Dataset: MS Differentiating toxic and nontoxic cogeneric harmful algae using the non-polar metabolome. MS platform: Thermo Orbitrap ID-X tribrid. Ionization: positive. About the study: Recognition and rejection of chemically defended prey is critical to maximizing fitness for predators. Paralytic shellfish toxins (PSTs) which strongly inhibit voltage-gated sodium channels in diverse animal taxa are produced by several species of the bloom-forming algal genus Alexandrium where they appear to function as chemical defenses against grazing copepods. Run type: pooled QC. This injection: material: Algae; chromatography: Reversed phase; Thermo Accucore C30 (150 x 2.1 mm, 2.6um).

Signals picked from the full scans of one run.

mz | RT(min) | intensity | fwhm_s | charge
954.791 | 7.96 | 6.0e6 | 4 | 1
930.791 | 7.97 | 5.0e6 | 4 | 1
946.786 | 7.98 | 4.4e7 | 4 | 1
990.848 | 7.98 | 1.6e7 | 4 | 1
920.770 | 7.99 | 2.2e8 | 4 | 1
1004.864 | 7.99 | 1.2e7 | 4 | 1
925.725 | 7.99 | 8.3e6 | 4 | 1
970.786 | 8.00 | 2.8e7 | 4 | 1
478.389 | 8.00 | 4.8e6 | 9 | 1
870.755 | 8.04 | 1.5e8 | 4 | 1
896.770 | 8.04 | 6.6e7 | 4 | 1
954.848 | 8.04 | 8.8e6 | 5 | 1
875.710 | 8.04 | 6.4e6 | 4 | 1
844.739 | 8.05 | 9.8e7 | 4 | 1
940.833 | 8.05 | 1.4e7 | 4 | 1
914.817 | 8.05 | 1.1e7 | 4 | 1
928.833 | 8.05 | 6.6e6 | 3 | 1
966.848 | 8.05 | 6.0e6 | 4 | 1
1150.880 | 8.05 | 6.9e6 | 4 | 1
1022.817 | 8.05 | 6.1e6 | 4 | 1
1200.895 | 8.06 | 2.7e7 | 4 | 1
906.791 | 8.06 | 9.1e6 | 4 | 1
956.807 | 8.08 | 2.8e7 | 4 | 1
1720.466 | 8.08 | 5.3e6 | 4 | 1
794.723 | 8.09 | 3.9e8 | 4 | 1
864.802 | 8.09 | 4.8e7 | 4 | 1
878.817 | 8.09 | 2.6e7 | 4 | 1
838.786 | 8.09 | 1.1e7 | 4 | 1
822.755 | 8.09 | 7.4e6 | 4 | 1
1571.413 | 8.10 | 2.0e7 | 3 | 1
799.678 | 8.10 | 1.1e7 | 4 | 1
996.802 | 8.10 | 1.0e7 | 4 | 1
768.708 | 8.11 | 8.1e7 | 4 | 1
1545.398 | 8.11 | 9.4e6 | 4 | 1
852.802 | 8.11 | 6.1e6 | 4 | 1
1477.317 | 8.14 | 5.3e6 | 3 | 1
896.770 | 8.16 | 1.0e8 | 5 | 1
966.849 | 8.16 | 5.5e6 | 5 | 1
700.627 | 8.16 | 1.9e8 | 5 | 1
820.739 | 8.16 | 1.1e8 | 5 | 1
770.706 | 8.16 | 4.6e7 | 4 | 1
870.755 | 8.16 | 3.9e7 | 5 | 1
784.721 | 8.16 | 1.8e7 | 4 | 1
683.601 | 8.16 | 1.6e7 | 4 | 1
998.817 | 8.16 | 1.5e7 | 5 | 1
890.817 | 8.16 | 9.8e6 | 6 | 1
1383.221 | 8.16 | 9.4e6 | 4 | 1
728.659 | 8.16 | 7.0e6 | 5 | 1
1503.333 | 8.16 | 5.1e6 | 4 | 1
1074.848 | 8.17 | 1.1e7 | 4 | 1
705.583 | 8.17 | 9.9e6 | 5 | 1
904.833 | 8.17 | 6.8e6 | 4 | 1
1048.833 | 8.18 | 5.1e7 | 4 | 1
1796.485 | 8.22 | 6.5e6 | 5 | 1
898.786 | 8.23 | 8.7e6 | 3 | -
956.864 | 8.24 | 1.1e7 | 6 | 1
1100.864 | 8.24 | 7.9e6 | 4 | 1
872.770 | 8.25 | 1.7e8 | 5 | 1
942.848 | 8.25 | 1.9e7 | 5 | 1
951.811 | 8.26 | 4.8e6 | 6 | 1
846.755 | 8.27 | 1.7e8 | 6 | 1
948.801 | 8.27 | 1.5e8 | 6 | 1
992.864 | 8.27 | 4.6e7 | 6 | 1
1006.880 | 8.27 | 2.5e7 | 7 | 1
917.837 | 8.27 | 1.0e7 | 7 | 1
1018.880 | 8.27 | 8.4e6 | 6 | 1
930.848 | 8.27 | 7.9e6 | 7 | 1
1032.895 | 8.27 | 4.9e6 | 7 | 1
922.786 | 8.27 | 7.6e8 | 5 | 1
1751.507 | 8.27 | 1.6e7 | 4 | 1
1853.553 | 8.27 | 6.3e6 | 4 | 1
1827.538 | 8.28 | 2.3e7 | 4 | 1
1801.522 | 8.28 | 2.0e7 | 4 | 1
1725.491 | 8.28 | 8.4e6 | 4 | 1
1775.507 | 8.28 | 7.4e6 | 4 | 1
896.770 | 8.29 | 3.6e8 | 5 | 1
966.848 | 8.30 | 3.3e7 | 5 | 1
916.834 | 8.30 | 1.6e7 | 7 | -
927.741 | 8.30 | 9.8e6 | 9 | 1
980.864 | 8.31 | 1.6e7 | 5 | 1
870.755 | 8.32 | 5.4e6 | 6 | 1
901.726 | 8.33 | 6.2e6 | 6 | 1
974.817 | 8.36 | 4.4e7 | 4 | 1
1869.504 | 8.36 | 4.7e6 | 4 | 1
998.817 | 8.37 | 8.7e6 | 4 | 1
478.389 | 8.38 | 4.9e6 | 8 | 1
924.801 | 8.41 | 4.8e7 | 3 | 1
1000.833 | 8.41 | 6.8e6 | 4 | 1
950.817 | 8.41 | 5.3e6 | 4 | 1
872.770 | 8.42 | 2.6e7 | 3 | 1
898.786 | 8.42 | 1.8e7 | 4 | 1
853.725 | 8.44 | 1.0e7 | 11 | 1
918.849 | 8.45 | 4.1e7 | 6 | 1
932.864 | 8.45 | 2.4e7 | 6 | 1
848.770 | 8.46 | 5.1e8 | 5 | 1
1679.507 | 8.46 | 2.3e7 | 4 | 1
876.802 | 8.46 | 7.2e6 | 5 | 1
894.840 | 8.47 | 8.9e6 | 6 | -
549.488 | 8.47 | 5.6e6 | 4 | 1
822.755 | 8.48 | 5.2e8 | 6 | 1
1653.491 | 8.48 | 5.5e7 | 4 | 1
1658.447 | 8.48 | 5.0e6 | 6 | 1
1632.431 | 8.48 | 4.9e6 | 5 | 1
1627.476 | 8.49 | 4.6e7 | 4 | 1
1601.460 | 8.49 | 1.0e7 | 4 | 1
892.833 | 8.50 | 4.4e7 | 7 | 1
906.849 | 8.50 | 2.7e7 | 6 | 1
796.739 | 8.50 | 5.5e7 | 5 | 1
827.710 | 8.50 | 1.0e7 | 7 | 1
866.817 | 8.51 | 7.2e6 | 4 | 1
900.801 | 8.52 | 7.8e6 | 2 | 1
874.786 | 8.54 | 1.3e8 | 4 | 1
944.864 | 8.55 | 1.1e7 | 5 | -
879.741 | 8.55 | 6.0e6 | 13 | 1
959.883 | 8.55 | 5.0e6 | 4 | -
898.786 | 8.56 | 1.2e7 | 4 | 1
1154.911 | 8.61 | 4.2e7 | 4 | 1
1128.895 | 8.62 | 2.9e7 | 4 | 1
910.823 | 8.65 | 9.9e6 | 4 | 1
900.802 | 8.65 | 9.4e6 | 5 | 1
884.807 | 8.66 | 1.0e7 | 4 | 1
958.880 | 8.66 | 6.4e6 | 6 | -
950.817 | 8.68 | 6.4e7 | 5 | 1
944.864 | 8.68 | 1.0e7 | 6 | 1
924.802 | 8.69 | 2.0e8 | 4 | 1
994.880 | 8.69 | 1.5e7 | 4 | 1
1008.895 | 8.69 | 1.0e7 | 4 | 1
929.757 | 8.70 | 9.3e6 | 6 | 1
1028.864 | 8.73 | 5.5e6 | 4 | 1
1002.848 | 8.74 | 7.0e7 | 4 | 1
1007.804 | 8.74 | 5.2e6 | 4 | 1
976.833 | 8.76 | 3.1e7 | 4 | 1
478.389 | 8.79 | 6.4e6 | 19 | 1
1411.203 | 8.79 | 4.9e6 | 3 | 1
714.619 | 8.80 | 1.5e7 | 4 | 1
900.802 | 8.84 | 5.6e6 | 5 | 1
902.817 | 8.84 | 3.2e7 | 4 | 1
881.756 | 8.84 | 1.2e7 | 7 | 1
876.802 | 8.86 | 5.8e8 | 6 | 1
946.880 | 8.86 | 5.7e7 | 6 | 1
1735.569 | 8.86 | 3.0e7 | 4 | 1
960.895 | 8.86 | 3.0e7 | 6 | 1
1709.553 | 8.88 | 4.8e7 | 4 | 1
882.790 | 8.88 | 9.7e6 | 6 | 1
1683.538 | 8.89 | 2.7e7 | 4 | 1
1714.509 | 8.89 | 4.7e6 | 5 | 1
850.786 | 8.90 | 4.3e8 | 6 | 1
920.864 | 8.91 | 4.5e7 | 6 | 1
934.880 | 8.91 | 2.5e7 | 6 | 1
894.848 | 8.91 | 5.3e6 | 4 | 1
824.771 | 8.92 | 3.5e7 | 5 | 1
855.741 | 8.93 | 1.2e7 | 7 | 1
936.838 | 8.93 | 6.2e6 | 4 | 1
1170.963 | 8.96 | 5.4e6 | 8 | 1
1156.927 | 9.03 | 7.2e6 | 4 | 1
978.848 | 9.09 | 2.0e7 | 4 | 1
902.817 | 9.10 | 3.3e7 | 4 | 1
952.833 | 9.11 | 6.2e7 | 4 | 1
957.788 | 9.11 | 5.9e6 | 6 | 1
1004.864 | 9.18 | 6.9e6 | 5 | 1
756.666 | 9.24 | 6.5e6 | 4 | 1
904.833 | 9.28 | 2.5e7 | 4 | 1
878.818 | 9.30 | 2.6e8 | 4 | 1
948.896 | 9.30 | 2.4e7 | 4 | 1
962.911 | 9.30 | 1.6e7 | 4 | 1
883.772 | 9.30 | 1.4e7 | 6 | 1
1739.601 | 9.30 | 7.3e6 | 3 | 1
852.802 | 9.31 | 2.1e7 | 4 | 1
1006.895 | 9.33 | 9.3e6 | 4 | 1
1122.964 | 9.37 | 5.8e6 | 12 | 1
1124.979 | 9.42 | 8.3e6 | 5 | 1
980.864 | 9.42 | 2.0e7 | 4 | 1
930.849 | 9.42 | 1.4e7 | 4 | 1
836.807 | 9.42 | 9.9e6 | 4 | 1
1177.010 | 9.42 | 5.3e6 | 5 | 1
890.854 | 9.43 | 6.8e6 | 3 | 1
810.791 | 9.44 | 9.4e6 | 3 | 1
1032.896 | 9.44 | 5.2e6 | 4 | 1
1150.995 | 9.47 | 8.2e6 | 8 | 1
932.864 | 9.49 | 8.8e6 | 6 | 1
956.864 | 9.49 | 5.7e6 | 4 | 1
906.849 | 9.50 | 1.2e8 | 3 | 1
1076.979 | 9.50 | 6.0e6 | 4 | 1
976.927 | 9.51 | 1.0e7 | 3 | 1
990.942 | 9.51 | 7.7e6 | 3 | 1
1102.995 | 9.51 | 5.4e6 | 4 | 1
880.833 | 9.52 | 1.2e7 | 4 | 1
1319.235 | 9.53 | 5.7e6 | 3 | 1
391.284 | 9.55 | 8.6e6 | 101 | 1
1008.895 | 9.58 | 3.7e7 | 3 | 1
1034.911 | 9.58 | 1.2e7 | 3 | 1
958.880 | 9.59 | 2.3e7 | 3 | 1
1105.010 | 9.61 | 1.0e7 | 4 | 1
934.880 | 9.66 | 3.3e7 | 3 | 1
908.864 | 9.67 | 7.2e6 | 3 | 1
960.895 | 9.68 | 6.9e6 | 4 | 1
1133.042 | 9.74 | 5.2e6 | 4 | 1
962.911 | 9.80 | 3.1e7 | 4 | 1
478.389 | 9.98 | 9.3e6 | 166 | 1
814.619 | 11.71 | 5.9e6 | 3 | 1
